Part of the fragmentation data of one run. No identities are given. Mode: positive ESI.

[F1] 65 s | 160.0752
72.0492 / 100
73.0536 / 5
98.0329 / 4
99.0162 / 8
115.0284 / 10
116.0282 / 3
117.0325 / 10
118.0393 / 2
118.0616 / 2
130.0388 / 3
132.0570 / 3
142.0422 / 5
143.0490 / 14
144.0578 / 30
145.0596 / 3
146.0744 / 3
155.0373 / 2

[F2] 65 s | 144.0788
68.0174 / 4
70.0108 / 2
70.0332 / 100
71.0363 / 3
77.0063 / 3
84.0502 / 17
84.9980 / 3
85.0355 / 68
86.0376 / 8
89.0098 / 6
91.0252 / 30
95.0262 / 2
102.0635 / 3
103.0287 / 4
115.0284 / 48
116.0289 / 10
117.0321 / 29
118.0386 / 15
127.0284 / 9
128.0307 / 9
129.0380 / 3
140.0260 / 3
141.0447 / 2
142.0440 / 10

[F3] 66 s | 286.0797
70.0335 / 13
71.0176 / 5
84.0139 / 5
84.0502 / 7
85.0354 / 2
86.0675 / 8
98.0707 / 2
99.0162 / 100
100.0187 / 4
110.0436 / 3
112.0494 / 13
113.0501 / 2
114.0285 / 8
114.0652 / 2
116.0454 / 2
126.0670 / 7
128.0459 / 2
128.0805 / 2
130.0621 / 5
142.0277 / 5
142.0643 / 3
144.0789 / 44
145.0816 / 3
146.0949 / 2
152.0361 / 3

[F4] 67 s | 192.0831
77.0084 / 4
79.0236 / 5
84.0491 / 3
89.0088 / 4
91.0255 / 40
92.0304 / 2
95.0200 / 2
99.0160 / 4
103.0267 / 28
104.0334 / 9
105.0180 / 5
105.0426 / 92
106.0453 / 6
115.0280 / 30
116.0245 / 8
117.0313 / 86
118.0385 / 18
119.0465 / 21
130.0406 / 82
131.0466 / 14
132.0561 / 100
133.0597 / 7
135.0563 / 5
144.0222 / 10
144.0780 / 3
162.0340 / 24
163.0373 / 3
192.0831 / 4

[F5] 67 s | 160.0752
72.0493 / 100
73.0534 / 3
91.0252 / 3
98.0333 / 3
99.0165 / 8
115.0284 / 8
117.0427 / 8
118.0604 / 7
130.0405 / 4
132.0601 / 2
143.0502 / 13
144.0570 / 29
155.0375 / 3

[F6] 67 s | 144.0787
70.0332 / 100
77.0072 / 3
84.0511 / 10
85.0349 / 39
86.0391 / 3
89.0107 / 3
90.0162 / 3
91.0253 / 14
95.0222 / 2
103.0261 / 5
104.0246 / 2
115.0282 / 35
116.0343 / 8
117.0320 / 21
118.0408 / 3
127.0294 / 7
128.0240 / 6
142.0427 / 6

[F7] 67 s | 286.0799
70.0333 / 15
71.0178 / 3
84.0143 / 4
84.0508 / 6
85.0344 / 3
86.0666 / 6
98.0681 / 3
99.0164 / 100
100.0186 / 6
112.0494 / 17
114.0285 / 10
114.0650 / 2
116.0446 / 4
126.0665 / 6
127.0635 / 2
130.0256 / 3
130.0613 / 3
136.0514 / 2
142.0265 / 5
142.0623 / 3
144.0791 / 39
152.0343 / 4
169.0771 / 2

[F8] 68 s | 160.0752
70.0327 / 3
72.0494 / 100
73.0525 / 5
91.0256 / 4
98.0311 / 5
99.0158 / 11
114.0659 / 3
115.0276 / 7
117.0411 / 6
118.0618 / 5
143.0503 / 12
144.0582 / 27
145.0609 / 3
146.0747 / 3
155.0382 / 3

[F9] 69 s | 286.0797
68.0158 / 2
70.0334 / 18
71.0168 / 3
72.0495 / 2
84.0148 / 6
84.0514 / 4
85.0356 / 2
86.0661 / 5
96.0173 / 2
99.0160 / 100
100.0193 / 6
112.0492 / 21
114.0286 / 10
116.0441 / 4
126.0672 / 4
128.0477 / 2
130.0620 / 3
136.0523 / 3
142.0260 / 7
142.0635 / 4
144.0790 / 34
145.0831 / 3
146.0938 / 3
152.0372 / 3
209.0743 / 2

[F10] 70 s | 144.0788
70.0333 / 100
71.0377 / 6
77.0061 / 2
84.0517 / 14
85.0349 / 41
86.0378 / 4
89.0100 / 4
91.0250 / 15
103.0286 / 3
105.0187 / 4
115.0285 / 35
116.0354 / 6
117.0356 / 14
118.0390 / 6
127.0295 / 6
128.0270 / 5
129.0315 / 4
142.0411 / 6

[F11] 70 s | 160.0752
70.0333 / 4
71.0167 / 2
72.0493 / 100
73.0512 / 3
91.0268 / 5
98.0316 / 7
99.0161 / 17
103.0262 / 2
114.0661 / 4
115.0281 / 13
116.0395 / 2
117.0411 / 10
118.0368 / 3
118.0604 / 5
127.0258 / 2
130.0425 / 2
142.0413 / 4
143.0501 / 23
144.0581 / 53
145.0418 / 4
145.0585 / 3
146.0726 / 3
155.0401 / 9

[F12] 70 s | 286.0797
70.0341 / 24
71.0183 / 7
84.0130 / 5
84.0513 / 6
85.0357 / 6
86.0669 / 10
98.0676 / 3
99.0162 / 100
100.0193 / 3
100.0470 / 3
102.0266 / 3
112.0498 / 26
113.0529 / 4
114.0290 / 15
114.0661 / 3
116.0452 / 6
121.0033 / 4
126.0671 / 6
127.0641 / 5
130.0239 / 3
136.0511 / 3
142.0272 / 7
142.0638 / 5
144.0783 / 53
145.0825 / 6
152.0357 / 6
173.0728 / 3
181.0784 / 3

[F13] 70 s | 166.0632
77.0059 / 9
79.0234 / 19
84.9313 / 5
91.0257 / 24
93.0367 / 5
95.0208 / 18
103.0271 / 84
104.0309 / 8
106.0372 / 4
107.0219 / 4
108.0548 / 4
118.0390 / 5
119.0442 / 9
120.0559 / 100
121.0024 / 11
122.0325 / 4
126.0652 / 6
137.0343 / 6
164.0501 / 6

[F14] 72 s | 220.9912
70.0337 / 9
83.0195 / 5
91.0249 / 12
93.0412 / 6
95.0192 / 7
112.0489 / 100
119.0251 / 17
121.0029 / 97
122.0070 / 5
123.0180 / 11
123.0666 / 7
134.0728 / 5
136.0514 / 44
137.0001 / 49
138.0073 / 5
139.0897 / 5
144.0573 / 7
146.0123 / 5
148.9994 / 17
162.0567 / 5
164.9969 / 86
165.0327 / 9
166.0006 / 7
176.9993 / 5
192.9952 / 16
194.0376 / 10
204.0852 / 6
220.9918 / 62

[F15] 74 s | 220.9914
70.0339 / 12
74.9920 / 6
91.0255 / 19
95.0223 / 6
103.0255 / 5
112.0493 / 100
119.0228 / 17
121.0032 / 90
122.0063 / 6
123.0193 / 12
134.0707 / 5
136.0514 / 61
136.9991 / 67
138.0005 / 5
139.0899 / 6
144.0573 / 8
146.0120 / 11
147.0208 / 6
149.0010 / 21
162.0552 / 8
164.9971 / 77
165.0331 / 9
166.0004 / 5
176.0250 / 6
176.9990 / 11
192.9930 / 7
194.0379 / 10
220.9912 / 55

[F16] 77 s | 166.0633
77.0074 / 12
79.0230 / 9
84.9290 / 10
91.0264 / 16
93.0412 / 10
94.0385 / 4
95.0189 / 4
103.0267 / 68
104.0313 / 7
105.0192 / 6
105.0428 / 4
107.0315 / 5
108.0193 / 16
118.0431 / 5
119.0450 / 4
120.0549 / 100
121.0028 / 7
121.0592 / 8
126.0318 / 11
147.0679 / 7

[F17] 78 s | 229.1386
70.0333 / 37
72.0486 / 5
84.0513 / 3
86.0672 / 47
87.0709 / 2
116.0446 / 100
117.0475 / 4
156.0589 / 4
157.0597 / 2
158.0632 / 2

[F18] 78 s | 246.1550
70.0339 / 3
83.0191 / 3
84.0497 / 6
84.9988 / 100
86.0008 / 3
86.0678 / 2
114.0641 / 2
129.0531 / 2
143.0937 / 3
144.0785 / 12
162.0322 / 3
184.0758 / 4
185.0790 / 3
187.0773 / 10
246.1550 / 7

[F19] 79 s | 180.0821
77.0083 / 6
91.0254 / 10
93.0418 / 6
103.0267 / 44
104.0315 / 2
105.0168 / 5
105.0437 / 2
118.0386 / 3
119.0469 / 3
120.0554 / 100
121.0388 / 9
121.0582 / 5
133.0499 / 2

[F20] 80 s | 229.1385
70.0336 / 32
72.0494 / 8
86.0665 / 45
87.0687 / 2
116.0445 / 100
117.0469 / 4
122.0443 / 2
144.0580 / 3
156.0582 / 9
158.0646 / 4
184.0773 / 2

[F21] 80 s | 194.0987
77.0073 / 6
79.0235 / 11
103.0269 / 16
105.0179 / 5
105.0427 / 100
106.0468 / 7
134.0738 / 4

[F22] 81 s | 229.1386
70.0332 / 30
72.0491 / 6
84.0505 / 4
86.0673 / 36
116.0447 / 100
117.0480 / 3
140.0478 / 2
156.0589 / 9
157.0602 / 3
158.0612 / 6
171.0736 / 2
184.0758 / 2

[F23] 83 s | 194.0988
70.0335 / 3
77.0083 / 10
79.0236 / 11
91.0247 / 3
95.0210 / 4
103.0272 / 21
105.0186 / 5
105.0429 / 100
106.0456 / 4
134.0721 / 2

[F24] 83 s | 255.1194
70.0335 / 56
84.0522 / 5
84.9985 / 5
105.0421 / 7
110.0458 / 7
112.0493 / 100
120.0558 / 5
121.0038 / 35
124.0136 / 10
124.9753 / 7
134.0367 / 7
136.0166 / 8
136.0517 / 6
138.0327 / 5
140.0471 / 20
148.9995 / 8
149.0449 / 12
164.9962 / 8
176.9988 / 6
179.0612 / 9
192.0830 / 17
204.9960 / 19
209.1031 / 6
220.9911 / 27
235.0077 / 24
237.1082 / 7
238.0933 / 13
253.1201 / 7

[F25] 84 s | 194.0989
77.0075 / 6
79.0239 / 11
95.0201 / 4
103.0264 / 17
105.0187 / 4
105.0429 / 100
106.0469 / 6
134.0723 / 2

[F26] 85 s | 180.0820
77.0083 / 5
91.0248 / 8
93.0411 / 5
95.0205 / 2
103.0267 / 47
104.0311 / 3
120.0553 / 100
121.0391 / 11
121.0581 / 5

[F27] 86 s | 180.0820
77.0074 / 4
91.0248 / 9
93.0415 / 7
95.0210 / 2
103.0267 / 56
104.0309 / 2
105.0183 / 3
120.0551 / 100
121.0395 / 11
121.0578 / 5

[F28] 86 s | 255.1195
70.0337 / 60
108.0179 / 5
110.0442 / 10
112.0493 / 100
113.0538 / 5
116.0442 / 4
121.0035 / 33
124.0144 / 9
124.9751 / 5
135.0208 / 4
136.0147 / 11
140.0466 / 19
147.0792 / 4
149.0022 / 5
149.0456 / 10
150.0351 / 5
155.0596 / 8
164.9960 / 8
165.0787 / 4
175.0568 / 5
176.9982 / 9
192.0461 / 5
192.0835 / 24
204.9957 / 25
208.1026 / 5
220.9905 / 24
235.0077 / 27
238.0925 / 12

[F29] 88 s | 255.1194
70.0338 / 59
108.0184 / 4
110.0446 / 7
112.0491 / 100
113.0528 / 3
116.0471 / 4
121.0031 / 27
124.0144 / 7
124.9729 / 5
136.0165 / 5
140.0477 / 20
149.0001 / 6
149.0473 / 13
152.0478 / 4
155.0598 / 4
162.0337 / 4
164.9972 / 6
177.0020 / 6
179.0611 / 5
192.0486 / 5
192.0835 / 28
204.9957 / 21
211.1278 / 4
220.9895 / 12
223.0064 / 4
235.0089 / 16
238.0914 / 12
253.1169 / 4

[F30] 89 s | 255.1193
70.0333 / 67
84.9990 / 6
108.0170 / 11
110.0453 / 5
112.0494 / 100
113.0538 / 6
120.0545 / 5
121.0034 / 24
122.0045 / 4
124.0138 / 14
136.0162 / 4
140.0464 / 16
149.0007 / 6
149.0487 / 10
150.0332 / 6
152.0462 / 5
163.0653 / 5
164.0495 / 4
176.9992 / 8
192.0829 / 28
193.1158 / 4
204.9949 / 30
207.0990 / 6
220.9906 / 16
235.0090 / 16
236.0114 / 3
238.0925 / 16
239.0960 / 5

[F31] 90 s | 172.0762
68.0163 / 7
70.0332 / 100
72.0137 / 6
72.0513 / 7
79.0224 / 5
82.0372 / 9
84.0512 / 69
85.0541 / 6
91.0264 / 10
100.0457 / 12
108.0574 / 5
112.0492 / 49
113.0520 / 7
114.0665 / 18
115.0284 / 35
126.0074 / 6
126.0665 / 6
128.0390 / 10
130.0619 / 18
140.0484 / 5
142.0417 / 12
144.0607 / 5
152.0113 / 7
154.0464 / 9
158.0531 / 5

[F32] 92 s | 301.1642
69.0383 / 2
70.0331 / 5
84.0518 / 6
86.0665 / 3
90.0263 / 6
98.0688 / 15
110.0449 / 3
116.0437 / 5
127.0098 / 2
128.0461 / 7
129.0780 / 9
130.0249 / 3
156.0795 / 3
158.0957 / 100
159.1002 / 7
220.9900 / 7
221.9958 / 16
229.1391 / 3
236.0116 / 3
254.0656 / 4
255.0985 / 13
299.0901 / 2

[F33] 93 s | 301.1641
84.0508 / 5
86.0670 / 3
90.0256 / 6
98.0683 / 18
116.0449 / 4
128.0458 / 5
129.0777 / 7
130.0247 / 2
158.0957 / 100
159.1004 / 6
220.9911 / 5
221.9954 / 11
229.1384 / 3
236.0107 / 4
255.0977 / 7

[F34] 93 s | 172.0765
70.0335 / 100
71.0356 / 9
72.0487 / 5
83.0179 / 6
84.0505 / 92
85.0522 / 6
95.0310 / 5
100.0483 / 19
111.9591 / 6
112.0489 / 53
113.0529 / 4
114.0659 / 4
115.0290 / 24
116.0281 / 5
128.0420 / 6
130.0405 / 9
130.0605 / 15
140.0280 / 7
140.0454 / 6
141.0353 / 5
142.0401 / 6
144.0598 / 7
147.0677 / 4
154.0431 / 4
160.0526 / 4
168.0589 / 6
169.0503 / 5
172.0776 / 5

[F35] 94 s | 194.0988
77.0081 / 5
79.0236 / 11
95.0206 / 4
103.0268 / 19
105.0185 / 5
105.0427 / 100
106.0461 / 6
134.0720 / 2

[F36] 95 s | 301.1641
90.0259 / 5
98.0687 / 16
116.0444 / 3
128.0463 / 5
129.0778 / 4
158.0959 / 100
159.0978 / 4
220.9912 / 4
221.9943 / 8
236.0120 / 3
255.0993 / 3

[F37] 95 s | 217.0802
84.0146 / 2
121.0036 / 3
128.0253 / 2
128.0462 / 10
130.0405 / 3
143.0493 / 9
144.0576 / 100
145.0612 / 8
155.0398 / 2
160.0173 / 10
171.0711 / 2
178.0297 / 6
200.1105 / 3

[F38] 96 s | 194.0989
77.0077 / 5
79.0240 / 10
95.0207 / 3
103.0268 / 19
105.0183 / 6
105.0427 / 100
106.0464 / 6

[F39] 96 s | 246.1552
84.9988 / 100
86.0024 / 3
86.0663 / 3
144.0796 / 10
162.0338 / 4
187.0769 / 11
246.1546 / 9

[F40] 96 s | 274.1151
96.9993 / 5
98.0685 / 7
99.0171 / 3
114.0292 / 5
115.0283 / 6
116.0446 / 4
117.0453 / 5
118.0397 / 44
126.0298 / 7
130.0419 / 6
132.0566 / 22
142.0424 / 8
143.0513 / 13
144.0579 / 46
146.0373 / 100
147.0425 / 5
158.0624 / 9
170.0396 / 16
171.0718 / 5
182.0982 / 39
188.0512 / 37
200.0701 / 4
200.1084 / 11
210.0961 / 5
228.1073 / 13
230.1213 / 7
231.0967 / 9
272.0999 / 5

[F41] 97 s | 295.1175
84.0146 / 6
91.0246 / 3
105.0431 / 4
117.0455 / 3
119.0246 / 3
120.0553 / 59
121.0030 / 10
121.0598 / 4
123.0197 / 4
130.0260 / 4
131.0238 / 5
136.0512 / 7
145.0420 / 3
148.0534 / 5
149.0007 / 4
149.0341 / 3
164.9972 / 13
166.0658 / 9
176.9976 / 9
178.0649 / 3
186.0724 / 5
192.9937 / 5
204.9942 / 12
220.9914 / 100
221.9942 / 4
232.0805 / 4
235.0072 / 24
239.0038 / 4

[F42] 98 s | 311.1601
70.0327 / 2
93.0157 / 3
110.0447 / 100
111.0467 / 6
120.0559 / 3
121.0026 / 4
134.0464 / 2
136.0393 / 4
152.0598 / 48
153.0619 / 4
166.0628 / 2
176.9982 / 2
180.0565 / 10
182.1004 / 3
198.0671 / 3
228.1064 / 2

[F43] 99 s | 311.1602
93.0170 / 2
95.0322 / 2
105.0422 / 2
110.0446 / 100
111.0489 / 6
120.0558 / 3
121.0028 / 4
129.0785 / 2
134.0473 / 3
136.0395 / 2
152.0592 / 52
153.0619 / 2
167.0231 / 2
180.0571 / 10
182.0965 / 3

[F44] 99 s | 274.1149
84.0513 / 4
86.0670 / 3
97.0002 / 3
98.0680 / 6
114.0282 / 6
115.0288 / 6
116.0445 / 3
117.0421 / 4
118.0394 / 41
126.0297 / 5
130.0402 / 5
132.0565 / 23
142.0418 / 6
143.0497 / 13
144.0572 / 37
146.0370 / 100
147.0405 / 4
158.0614 / 13
164.0878 / 3
170.0389 / 13
171.0712 / 6
182.0979 / 31
183.1031 / 4
188.0513 / 31
200.1082 / 6
228.1070 / 11
230.1231 / 5
231.0966 / 7

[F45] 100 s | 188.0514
82.0377 / 6
83.0397 / 6
84.0506 / 30
91.0252 / 11
103.0263 / 10
112.0473 / 8
115.0283 / 71
116.0299 / 17
117.0315 / 19
118.0393 / 96
121.0025 / 9
127.0294 / 6
140.0255 / 21
140.0463 / 5
141.0095 / 7
142.0408 / 63
143.0496 / 100
144.0185 / 11
144.0575 / 19
146.0373 / 38
147.0408 / 9
149.0025 / 6
155.0426 / 5
162.0349 / 9
169.9823 / 7
170.0387 / 55
171.0386 / 9
172.0673 / 5

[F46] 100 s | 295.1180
84.0149 / 3
91.0246 / 4
102.0279 / 3
103.0280 / 4
107.0231 / 3
120.0554 / 26
121.0031 / 14
128.0428 / 2
131.0242 / 3
132.0553 / 3
136.0391 / 5
145.0417 / 4
148.0532 / 4
149.0020 / 5
159.0608 / 3
164.9977 / 13
166.0647 / 5
173.0410 / 3
176.9982 / 9
183.0994 / 4
187.0575 / 2
192.9927 / 4
204.9947 / 12
220.9911 / 100
221.1106 / 3
221.9959 / 5
235.0079 / 22
239.0028 / 4

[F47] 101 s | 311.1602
105.0426 / 2
110.0445 / 100
111.0479 / 4
120.0555 / 4
129.0772 / 3
134.0466 / 2
136.0381 / 2
152.0592 / 54
153.0622 / 4
180.0570 / 11
182.0980 / 3
197.1091 / 2
201.9978 / 3
228.1066 / 2

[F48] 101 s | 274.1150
84.0153 / 3
88.0100 / 5
96.9999 / 3
98.0687 / 3
114.0291 / 6
115.0274 / 5
116.0444 / 3
117.0431 / 5
118.0394 / 42
126.0293 / 5
130.0408 / 4
132.0568 / 19
142.0421 / 7
143.0499 / 13
144.0574 / 40
146.0372 / 100
147.0404 / 3
155.0401 / 3
158.0625 / 13
164.0866 / 4
170.0394 / 13
171.0703 / 8
182.0977 / 28
188.0516 / 31
200.1098 / 9
228.1066 / 9
230.1203 / 4
231.0969 / 6

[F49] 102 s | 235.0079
70.0347 / 6
84.0511 / 7
86.0653 / 5
105.0165 / 8
105.0427 / 7
107.9940 / 6
119.9953 / 15
121.0031 / 97
122.0063 / 7
130.0389 / 7
132.0556 / 14
135.0225 / 6
135.9915 / 27
137.0835 / 16
148.0282 / 16
149.0006 / 48
151.0198 / 6
161.0113 / 7
174.0346 / 6
175.9897 / 10
176.9977 / 43
179.0121 / 8
192.0832 / 6
204.9954 / 100
206.0013 / 14
223.0071 / 10
233.1115 / 6
235.0083 / 28

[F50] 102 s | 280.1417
84.9987 / 68
86.0020 / 3
91.0258 / 16
118.0396 / 6
119.0428 / 4
120.0551 / 5
121.0030 / 14
133.0592 / 3
136.9995 / 5
144.0560 / 5
144.0783 / 11
145.0606 / 5
146.0372 / 10
147.0403 / 11
149.0011 / 8
164.9969 / 27
176.9982 / 12
188.0510 / 4
189.0544 / 6
192.9938 / 5
204.9959 / 20
220.9915 / 100
221.0641 / 6
221.9955 / 12
235.0079 / 18
236.0116 / 3
239.0022 / 3
280.1409 / 14

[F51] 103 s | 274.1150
88.0090 / 3
97.0004 / 3
98.0697 / 4
114.0287 / 4
115.0287 / 7
116.0446 / 3
117.0326 / 3
118.0395 / 39
126.0305 / 6
130.0411 / 6
132.0568 / 23
142.0434 / 9
143.0494 / 14
144.0575 / 39
145.0612 / 4
146.0373 / 100
147.0400 / 4
158.0624 / 12
160.0537 / 3
170.0397 / 13
171.0709 / 6
182.0982 / 31
188.0522 / 31
200.1105 / 7
210.0920 / 3
228.1073 / 10
230.1215 / 4
231.0973 / 9

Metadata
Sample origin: Boletopsis grisea group
Instrument: impact HD
Study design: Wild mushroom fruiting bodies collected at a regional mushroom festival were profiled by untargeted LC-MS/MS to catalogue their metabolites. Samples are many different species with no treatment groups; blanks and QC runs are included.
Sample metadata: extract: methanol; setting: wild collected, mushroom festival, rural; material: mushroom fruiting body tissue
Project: Mount Pisgah Mushrooms 2019 Samples
Tags: Mushrooms, Mount Pisgah
Accession: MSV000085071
